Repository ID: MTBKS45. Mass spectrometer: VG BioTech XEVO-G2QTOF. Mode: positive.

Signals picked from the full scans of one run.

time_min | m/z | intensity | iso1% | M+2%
0.88 | 230.576 | 1.1e3 | 33 | -
0.88 | 258.111 | 4.0e4 | 11 | -
0.88 | 148.062 | 4.0e3 | - | -
0.88 | 238.567 | 1.1e3 | - | -
0.88 | 515.216 | 1.4e3 | 24 | -
0.89 | 249.040 | 2.0e3 | - | -
0.89 | 134.046 | 1.1e3 | - | -
0.89 | 279.049 | 1.7e3 | - | -
0.89 | 219.028 | 3.8e3 | 6 | 13
0.90 | 203.054 | 1.9e3 | - | -
0.90 | 373.031 | 2.2e3 | 12 | -
0.90 | 335.075 | 1.9e3 | 19 | -
0.90 | 617.172 | 9.0e2 | 24 | -
0.91 | 285.016 | 1.1e3 | - | -
0.92 | 247.059 | 1.8e3 | - | -
0.93 | 173.022 | 1.3e3 | - | -
0.94 | 255.109 | 1.3e3 | 13 | -
0.94 | 163.061 | 1.2e3 | 5 | -
0.94 | 191.104 | 1.0e3 | - | -
0.95 | 455.118 | 1.4e4 | 18 | 11
0.95 | 532.226 | 1.0e4 | 26 | 8
0.95 | 439.143 | 1.1e3 | - | -
0.95 | 399.110 | 9.8e2 | - | -
0.96 | 70.066 | 1.6e4 | 7 | -
0.96 | 353.087 | 1.6e3 | 24 | 9
0.96 | 154.028 | 9.8e2 | - | -
0.96 | 400.117 | 1.1e3 | - | -
0.96 | 116.071 | 4.6e5 | 7 | -
0.96 | 231.135 | 2.4e3 | 17 | -
0.96 | 482.034 | 9.3e2 | - | -
0.97 | 381.081 | 2.1e4 | 17 | 13
0.97 | 118.077 | 3.2e3 | - | -
0.97 | 162.077 | 1.5e3 | - | -
0.97 | 458.188 | 2.8e4 | 21 | 6
0.97 | 620.243 | 7.9e3 | 29 | 8
0.97 | 800.306 | 1.2e3 | 29 | -
0.99 | 343.125 | 2.2e3 | - | -
0.99 | 505.179 | 1.0e3 | 34 | -
0.99 | 69.035 | 1.3e3 | - | -
0.99 | 487.169 | 8.8e2 | 24 | -
0.99 | 685.241 | 8.8e2 | - | -
0.99 | 325.115 | 9.4e3 | 15 | -
0.99 | 85.030 | 5.3e3 | - | -
0.99 | 109.030 | 1.9e3 | - | -
0.99 | 99.045 | 1.5e3 | - | -
0.99 | 289.093 | 2.4e3 | 14 | -
0.99 | 182.032 | 1.7e3 | - | -
0.99 | 326.118 | 1.4e3 | - | -
1.00 | 127.040 | 1.4e4 | 8 | -
1.00 | 145.051 | 8.0e3 | 8 | -
1.00 | 163.061 | 3.9e3 | - | -
1.00 | 271.083 | 1.4e3 | 22 | -
1.00 | 97.030 | 2.9e3 | - | -
1.00 | 173.093 | 1.8e3 | 14 | -
1.00 | 307.105 | 9.0e2 | - | -
1.00 | 196.048 | 3.3e3 | 11 | 9
1.00 | 383.080 | 1.4e3 | - | -
1.01 | 358.102 | 1.5e3 | - | -
1.01 | 543.135 | 3.3e3 | - | -
1.01 | 383.084 | 1.6e3 | 20 | -
1.01 | 271.086 | 1.0e3 | - | -
1.03 | 622.259 | 1.3e3 | - | -
1.03 | 461.208 | 1.6e3 | - | -
1.04 | 460.204 | 7.5e3 | - | -
1.04 | 72.082 | 1.5e3 | - | -
1.04 | 118.087 | 7.2e3 | 6 | -
1.04 | 365.107 | 2.3e3 | - | -
1.08 | 541.142 | 1.1e3 | - | -
1.09 | 362.098 | 1.3e3 | - | -
1.09 | 275.994 | 1.1e3 | - | -
1.11 | 460.205 | 1.4e3 | - | -
1.11 | 543.134 | 9.8e2 | - | -
1.12 | 275.995 | 9.6e2 | - | -
1.13 | 543.133 | 1.4e3 | - | -
1.14 | 275.993 | 9.3e2 | - | -
1.14 | 396.037 | 1.3e3 | - | -
1.16 | 322.971 | 9.1e2 | - | -
1.17 | 277.973 | 1.8e3 | - | -
1.21 | 70.066 | 8.9e2 | - | -
1.23 | 72.082 | 1.6e3 | - | -
1.24 | 182.032 | 8.8e2 | - | -
1.31 | 219.098 | 2.0e3 | - | -
1.38 | 182.031 | 2.0e3 | 14 | -
1.39 | 344.084 | 8.8e2 | - | -
1.47 | 133.033 | 1.3e3 | - | -
1.48 | 150.059 | 1.4e3 | - | -
1.52 | 158.962 | 1.9e3 | - | -
1.59 | 358.100 | 9.0e2 | - | -
1.60 | 141.959 | 3.3e3 | - | -
1.74 | 164.074 | 2.5e3 | - | -
1.74 | 332.134 | 1.9e3 | - | -
1.74 | 128.054 | 1.8e3 | - | -
1.75 | 196.046 | 2.9e4 | 10 | -
1.75 | 358.099 | 1.5e4 | 15 | -
1.75 | 132.048 | 1.4e3 | - | -
1.75 | 325.077 | 1.1e3 | - | -
1.75 | 795.148 | 1.1e3 | 38 | 44
1.75 | 146.064 | 2.9e3 | - | -
1.75 | 129.037 | 9.1e2 | - | -
1.75 | 198.042 | 3.3e3 | 9 | -
1.75 | 290.135 | 3.2e3 | 19 | 12
1.76 | 130.050 | 1.0e4 | - | -
1.76 | 360.099 | 1.6e3 | - | -
1.76 | 270.098 | 9.6e2 | - | -
1.76 | 411.011 | 2.0e3 | - | -
1.77 | 124.040 | 1.0e3 | - | -
1.77 | 326.968 | 2.5e3 | 16 | -
1.78 | 211.965 | 1.8e3 | - | -
1.78 | 228.967 | 1.6e3 | - | -
1.79 | 201.124 | 1.3e3 | - | -
1.79 | 256.963 | 9.8e2 | 19 | -
1.80 | 214.127 | 3.2e3 | - | -
1.80 | 201.125 | 1.7e3 | 11 | -
1.80 | 213.124 | 2.0e4 | - | -
1.81 | 183.085 | 2.1e3 | - | -
1.81 | 123.045 | 2.0e3 | - | -
1.81 | 165.055 | 1.3e4 | 17 | 2
1.81 | 136.076 | 7.1e3 | 15 | -
1.81 | 182.082 | 1.8e4 | - | -
1.81 | 147.045 | 2.5e3 | 11 | -
1.81 | 119.050 | 1.4e3 | - | -
1.83 | 231.085 | 1.3e3 | 11 | -
1.84 | 470.110 | 1.4e3 | - | -
1.86 | 233.114 | 9.5e2 | - | -
1.86 | 101.024 | 9.0e2 | - | -
1.86 | 136.063 | 1.5e3 | - | -
1.87 | 268.105 | 4.5e3 | - | -
1.88 | 86.097 | 9.2e3 | 7 | -
1.89 | 132.103 | 3.2e4 | 9 | 1
1.93 | 137.064 | 1.1e3 | - | -
1.94 | 86.097 | 8.0e3 | 8 | -
1.94 | 133.106 | 2.6e3 | - | -
1.95 | 372.115 | 1.7e3 | - | -
1.95 | 132.102 | 3.1e4 | - | -
1.95 | 210.063 | 2.2e3 | 11 | -
1.95 | 160.080 | 8.9e2 | 11 | -
1.97 | 215.139 | 3.4e3 | - | -
1.99 | 141.959 | 1.5e3 | - | -
2.02 | 180.089 | 2.8e3 | - | -
2.04 | 254.162 | 1.9e3 | - | -
2.09 | 146.061 | 1.4e3 | 15 | -
2.15 | 144.066 | 2.3e3 | 7 | -
2.20 | 210.076 | 2.0e3 | - | -
2.20 | 180.066 | 1.7e3 | 14 | -
2.20 | 164.071 | 1.2e3 | - | -
2.21 | 226.071 | 5.1e3 | 17 | -
2.21 | 210.077 | 2.0e3 | 15 | -
2.21 | 209.045 | 2.5e3 | - | -
2.27 | 247.130 | 3.2e3 | 12 | -
2.33 | 166.087 | 6.6e4 | 11 | 1
2.33 | 120.081 | 5.4e4 | 11 | 1
2.33 | 103.055 | 1.5e3 | - | -
2.34 | 149.060 | 3.0e3 | - | -
2.34 | 131.050 | 4.3e3 | - | -
2.39 | 240.051 | 1.3e4 | 14 | 3
2.42 | 162.056 | 1.0e3 | - | -
2.44 | 231.052 | 1.0e3 | - | -
2.45 | 127.040 | 1.0e3 | - | -
2.45 | 227.104 | 9.9e2 | - | -
2.48 | 342.212 | 9.8e2 | 21 | -
2.48 | 220.118 | 2.6e3 | - | -
2.52 | 229.156 | 1.7e3 | 16 | -
2.55 | 186.957 | 1.4e3 | - | -
2.58 | 158.082 | 1.8e3 | - | -
2.70 | 229.156 | 1.8e3 | - | -
2.81 | 132.082 | 1.2e3 | 15 | -
2.81 | 146.061 | 5.5e3 | - | -
2.81 | 188.071 | 1.2e5 | 14 | 1
2.81 | 144.082 | 8.9e2 | - | -
2.82 | 205.098 | 3.3e4 | 15 | -
2.82 | 159.093 | 2.8e3 | - | -
2.82 | 237.089 | 1.1e3 | - | -
2.82 | 277.167 | 3.6e3 | 16 | -
2.88 | 137.024 | 9.1e2 | - | -
2.89 | 155.035 | 1.5e3 | - | -
2.95 | 110.021 | 9.1e2 | - | -
3.00 | 263.141 | 1.5e3 | 22 | -
3.03 | 207.066 | 2.3e3 | 16 | -
3.03 | 277.167 | 2.4e3 | - | -
3.04 | 279.135 | 9.6e2 | - | -
3.07 | 249.089 | 1.3e3 | - | -
3.08 | 252.109 | 1.5e3 | - | -
3.08 | 111.022 | 1.2e3 | - | -
3.08 | 128.951 | 9.3e2 | - | -
3.08 | 202.127 | 1.3e3 | - | -
3.15 | 502.987 | 9.5e2 | - | -
3.15 | 207.059 | 2.7e4 | 14 | 5
3.15 | 130.066 | 9.5e3 | 14 | -
3.15 | 369.113 | 5.4e3 | 18 | 6
3.15 | 422.023 | 1.4e3 | - | -
3.20 | 219.101 | 1.5e3 | - | -
3.24 | 369.117 | 1.3e3 | 24 | -
3.25 | 207.064 | 2.7e3 | - | -
3.27 | 110.021 | 1.0e3 | - | -
3.29 | 279.087 | 9.6e2 | - | -
3.30 | 128.952 | 9.9e2 | - | -
3.32 | 186.957 | 1.6e3 | - | -
3.36 | 795.240 | 9.4e2 | - | -
3.36 | 386.121 | 1.9e3 | - | -
3.36 | 414.085 | 9.1e2 | 48 | -
3.36 | 432.188 | 4.5e3 | 21 | 4
3.36 | 440.041 | 1.9e3 | - | -
3.36 | 441.047 | 1.7e3 | - | -
3.36 | 378.025 | 9.9e2 | - | -
3.36 | 414.090 | 9.1e2 | 49 | -
3.36 | 207.066 | 7.8e4 | 13 | -
3.36 | 225.077 | 2.1e4 | - | -
3.36 | 607.150 | 1.8e3 | 55 | -
3.36 | 425.087 | 1.6e3 | - | -
3.37 | 175.040 | 5.1e3 | - | -
3.37 | 409.112 | 1.8e3 | - | -
3.37 | 664.112 | 1.5e3 | - | -
3.37 | 224.069 | 4.0e3 | - | -
3.37 | 795.232 | 1.4e3 | - | -
3.37 | 665.116 | 1.1e3 | - | -
3.37 | 608.155 | 1.1e3 | 57 | -
3.37 | 387.129 | 1.1e3 | - | -
3.37 | 226.080 | 3.1e3 | 20 | -
3.38 | 607.157 | 1.3e3 | - | -
3.40 | 308.114 | 3.4e3 | 20 | -
3.41 | 141.960 | 9.9e2 | - | -
3.42 | 207.139 | 1.1e3 | - | -
3.42 | 116.072 | 1.0e3 | - | -
3.47 | 341.139 | 1.3e3 | - | -
3.47 | 440.042 | 9.9e2 | - | -
3.48 | 432.187 | 1.9e3 | 31 | -
3.53 | 432.261 | 2.0e3 | - | -
3.54 | 207.139 | 6.0e3 | - | -
3.55 | 189.129 | 9.8e2 | - | -
3.57 | 399.124 | 2.4e3 | 20 | -
3.58 | 237.070 | 6.4e3 | 13 | 7
3.58 | 160.077 | 5.3e3 | - | -
3.58 | 177.079 | 9.6e2 | - | -
3.59 | 235.181 | 4.6e4 | 18 | -
3.63 | 233.086 | 1.5e3 | - | -
3.64 | 209.154 | 1.3e3 | 18 | -
3.67 | 325.057 | 1.7e3 | - | -
3.68 | 303.136 | 1.2e3 | - | -
3.70 | 172.097 | 3.3e3 | 16 | -
3.76 | 127.040 | 1.5e3 | 9 | -
3.76 | 345.121 | 9.2e2 | - | -
3.76 | 231.051 | 1.4e3 | 8 | -
3.77 | 345.115 | 8.9e2 | - | -
3.80 | 130.967 | 1.3e3 | - | -
3.85 | 141.959 | 1.1e3 | - | -
3.86 | 186.957 | 1.7e3 | - | -
3.87 | 158.962 | 4.2e3 | - | -
4.03 | 111.021 | 1.7e3 | - | -
4.04 | 110.021 | 1.5e3 | - | -
4.05 | 219.102 | 2.4e3 | - | -
4.05 | 207.138 | 1.4e3 | - | -
4.10 | 160.076 | 1.2e3 | 15 | -
4.15 | 355.119 | 1.4e3 | - | -
4.16 | 355.118 | 2.3e3 | - | -
4.21 | 224.068 | 1.9e3 | - | -
4.22 | 325.107 | 1.9e3 | - | -
4.23 | 209.154 | 1.4e3 | - | -
4.23 | 574.276 | 1.0e3 | 14 | -
4.24 | 735.086 | 1.3e3 | - | -
4.25 | 1075.162 | 2.2e3 | 61 | 31
4.25 | 1415.240 | 1.3e3 | - | -
4.25 | 573.272 | 2.3e3 | - | -
4.25 | 379.043 | 1.7e3 | - | -
4.26 | 681.167 | 1.4e3 | 37 | -
4.26 | 207.065 | 2.2e5 | 13 | 2
4.26 | 545.129 | 2.1e3 | 30 | -
4.26 | 175.040 | 1.5e4 | - | -
4.26 | 225.076 | 1.2e4 | 14 | -
4.26 | 341.085 | 5.2e3 | - | -
4.26 | 340.079 | 1.3e4 | - | -
4.26 | 323.077 | 6.4e3 | 19 | -
4.26 | 383.113 | 4.2e3 | 25 | 18
4.26 | 325.056 | 3.3e3 | - | -
4.26 | 275.056 | 1.8e3 | - | -
4.26 | 147.045 | 1.7e3 | - | -
4.26 | 163.040 | 1.0e3 | - | -
4.27 | 176.044 | 2.0e3 | - | -
4.27 | 527.104 | 1.4e3 | - | -
4.27 | 648.129 | 8.6e3 | - | -
4.27 | 517.134 | 6.6e3 | 24 | -
4.27 | 703.150 | 1.2e3 | - | -
4.27 | 331.118 | 4.2e3 | 19 | -
4.27 | 679.151 | 3.1e3 | 40 | -
4.27 | 231.066 | 2.4e3 | 14 | -
4.27 | 391.065 | 2.1e3 | 27 | -
4.27 | 987.204 | 1.1e3 | - | -
4.27 | 342.087 | 1.1e3 | - | -
4.27 | 363.069 | 2.2e3 | - | -
4.27 | 633.111 | 1.0e3 | - | -
4.28 | 647.125 | 2.5e4 | - | -
4.28 | 649.131 | 2.6e3 | - | -
4.28 | 386.145 | 1.5e3 | - | -
4.28 | 513.103 | 3.4e3 | - | -
4.29 | 514.109 | 1.1e3 | - | -
4.29 | 229.975 | 9.3e2 | - | -
4.30 | 116.071 | 1.3e3 | - | -
4.33 | 209.045 | 9.4e2 | - | -
4.33 | 386.144 | 2.1e3 | - | -
4.33 | 358.113 | 1.9e3 | 24 | -
4.34 | 339.071 | 2.0e3 | - | -
4.34 | 435.025 | 9.7e2 | - | -
4.40 | 339.073 | 1.2e3 | - | -
4.45 | 648.120 | 1.0e3 | - | -
4.46 | 182.082 | 2.3e3 | 12 | -
4.46 | 207.139 | 9.1e2 | - | -
4.57 | 130.967 | 1.5e3 | - | -
4.62 | 209.154 | 1.6e3 | - | -
4.67 | 575.177 | 1.5e3 | 33 | -
4.75 | 110.021 | 1.7e3 | - | -
4.76 | 647.127 | 1.1e3 | - | -
4.78 | 182.082 | 1.3e3 | 12 | -
4.81 | 647.123 | 9.3e2 | - | -
4.81 | 128.952 | 9.3e2 | - | -
4.82 | 615.248 | 1.3e3 | - | -
4.92 | 649.288 | 2.2e3 | 46 | 14
4.92 | 526.221 | 1.8e3 | - | -
4.92 | 241.621 | 1.0e3 | 39 | -
4.92 | 647.125 | 8.9e2 | - | -
4.92 | 207.066 | 4.5e3 | 17 | -
4.93 | 369.119 | 9.3e3 | - | -
4.93 | 351.108 | 1.8e3 | 19 | -
4.93 | 793.333 | 1.5e3 | 46 | -
4.93 | 592.183 | 9.2e2 | - | -
4.94 | 370.123 | 1.7e3 | - | -
4.97 | 209.155 | 1.1e3 | 23 | -
5.03 | 191.144 | 2.6e3 | - | -
5.03 | 439.202 | 1.3e3 | - | -
5.10 | 452.218 | 1.3e3 | - | -
5.11 | 496.209 | 9.8e2 | 29 | 13
5.11 | 619.277 | 4.5e4 | - | -
5.11 | 621.283 | 4.9e3 | 19 | 4
5.11 | 601.267 | 3.7e3 | - | -
5.11 | 673.198 | 1.1e3 | - | -
5.11 | 328.097 | 1.4e3 | - | -
5.11 | 575.287 | 5.3e3 | 42 | -
5.11 | 287.140 | 1.2e3 | 20 | -
5.11 | 620.281 | 1.8e4 | - | -
5.11 | 573.272 | 5.3e3 | 38 | -
5.11 | 602.270 | 1.7e3 | - | -
5.11 | 315.106 | 1.4e3 | - | -
5.11 | 314.603 | 1.3e3 | - | -
5.11 | 1237.541 | 1.1e3 | 65 | -
5.11 | 635.273 | 2.1e3 | - | -
5.11 | 512.203 | 1.1e3 | - | -
5.12 | 336.598 | 1.3e3 | 27 | -
5.12 | 452.220 | 1.2e3 | - | -
5.13 | 602.273 | 9.2e2 | 59 | -
5.13 | 574.276 | 1.3e3 | - | -
5.15 | 342.266 | 1.3e3 | 25 | -
5.17 | 337.107 | 1.0e3 | - | -
5.17 | 325.108 | 2.1e3 | 22 | -
5.17 | 207.065 | 8.8e2 | - | -
5.17 | 355.118 | 1.3e3 | 20 | -
5.27 | 169.978 | 9.1e2 | - | -
5.30 | 207.066 | 1.2e3 | 15 | -
5.34 | 191.144 | 1.5e3 | - | -
5.42 | 89.507 | 9.3e2 | - | -
5.45 | 128.952 | 1.0e3 | - | -
5.46 | 179.107 | 1.4e3 | 17 | -
5.46 | 161.097 | 1.2e3 | 19 | -
5.48 | 525.199 | 1.4e3 | 29 | -
5.48 | 543.209 | 1.3e3 | 26 | -
5.49 | 191.144 | 2.6e3 | - | -
5.58 | 633.292 | 1.4e3 | - | -
5.59 | 649.288 | 1.4e3 | 45 | -
5.64 | 130.967 | 1.4e3 | 8 | -
5.68 | 633.293 | 9.5e2 | 50 | -
5.70 | 647.272 | 1.2e3 | - | -
5.85 | 615.248 | 1.2e3 | - | -
5.85 | 182.986 | 8.8e2 | - | -
5.90 | 169.978 | 9.8e2 | - | -
5.95 | 158.962 | 4.6e3 | - | -
5.95 | 182.986 | 9.2e2 | - | -
6.01 | 141.960 | 8.9e2 | - | -
6.10 | 130.967 | 1.4e3 | - | -
6.17 | 130.967 | 1.4e3 | - | -
6.30 | 186.957 | 2.1e3 | - | -
6.45 | 89.508 | 9.1e2 | - | -
6.50 | 128.952 | 1.0e3 | - | -
6.56 | 110.021 | 2.6e3 | - | -
6.67 | 227.127 | 9.5e2 | - | -
6.79 | 90.508 | 9.3e2 | - | -
6.87 | 89.507 | 8.8e2 | - | -
7.04 | 116.071 | 1.1e3 | - | -
7.05 | 228.197 | 1.2e3 | 17 | -
7.06 | 182.986 | 8.9e2 | - | -
7.16 | 181.123 | 2.1e3 | - | -
7.21 | 184.986 | 8.9e2 | 12 | -
7.37 | 90.505 | 9.0e2 | - | -
7.48 | 89.507 | 1.0e3 | - | -
7.63 | 90.506 | 9.2e2 | - | -
7.65 | 184.986 | 1.0e3 | - | -
7.72 | 245.078 | 9.7e2 | - | -
7.73 | 149.024 | 4.2e3 | 11 | -
7.74 | 245.081 | 1.0e3 | 18 | -
7.75 | 90.507 | 1.0e3 | - | -
7.76 | 177.055 | 3.6e3 | 12 | -
7.79 | 490.293 | 2.0e3 | - | -
7.86 | 89.507 | 9.0e2 | - | -
7.89 | 116.071 | 1.0e3 | - | -
